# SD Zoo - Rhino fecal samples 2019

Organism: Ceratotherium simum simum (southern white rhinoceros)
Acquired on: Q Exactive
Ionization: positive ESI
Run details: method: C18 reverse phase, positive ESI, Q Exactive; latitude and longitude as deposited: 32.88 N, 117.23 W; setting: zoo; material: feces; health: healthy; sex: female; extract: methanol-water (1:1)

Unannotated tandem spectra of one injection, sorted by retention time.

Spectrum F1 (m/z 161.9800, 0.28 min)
156.9748:100 157.9755:8 138.9640:8

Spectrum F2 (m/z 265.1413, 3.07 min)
265.1407:100 217.9560:8 110.9700:7 62.9044:6

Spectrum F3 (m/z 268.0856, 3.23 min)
245.0698:100 227.0591:52 263.0802:38 209.0487:9 171.0329:8 107.0492:7 246.0734:6 245.0447:5 189.0438:5

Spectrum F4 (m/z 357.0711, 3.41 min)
339.0608:100 357.0725:48 340.0658:8 123.0423:8 84.8958:5

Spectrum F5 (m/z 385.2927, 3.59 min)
385.2927:100 303.0582:7 123.0422:7 62.9499:6 50.9752:6

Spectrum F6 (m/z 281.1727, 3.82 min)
281.1722:100 258.9283:8 91.8657:7

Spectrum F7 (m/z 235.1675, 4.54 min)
235.1675:100 84.9600:15 121.1015:12 171.0327:11 190.0505:11 189.0441:10 93.0698:9 217.1578:9 107.0854:9 230.9575:8 212.9464:8 91.0545:5 79.0548:4

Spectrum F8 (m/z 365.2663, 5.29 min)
365.2669:100 96.4962:5 321.3247:4 57.8489:4 53.2502:4 60.3869:4 57.7226:4 57.1601:4 58.1356:3

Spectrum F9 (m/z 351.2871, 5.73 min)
351.2878:100 91.8676:7 89.1032:5 68.8965:5

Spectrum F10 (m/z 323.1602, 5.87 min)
323.1597:100 265.1050:13 91.8667:10 188.0742:7

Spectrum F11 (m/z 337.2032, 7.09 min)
337.2047:100 64.9777:21 149.1590:11 241.8405:9 52.0589:8

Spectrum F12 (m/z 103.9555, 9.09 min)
62.9295:100 58.0655:14 58.0370:6

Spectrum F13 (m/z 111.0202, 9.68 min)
93.0700:100 69.0450:67 88.0044:57 55.0547:54 93.0449:45

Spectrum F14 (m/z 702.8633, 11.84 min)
226.9516:100 158.9641:53 90.9766:45 362.9283:9 400.9915:5 621.3349:5 91.8690:5 176.2263:5 654.6415:5 283.2478:4
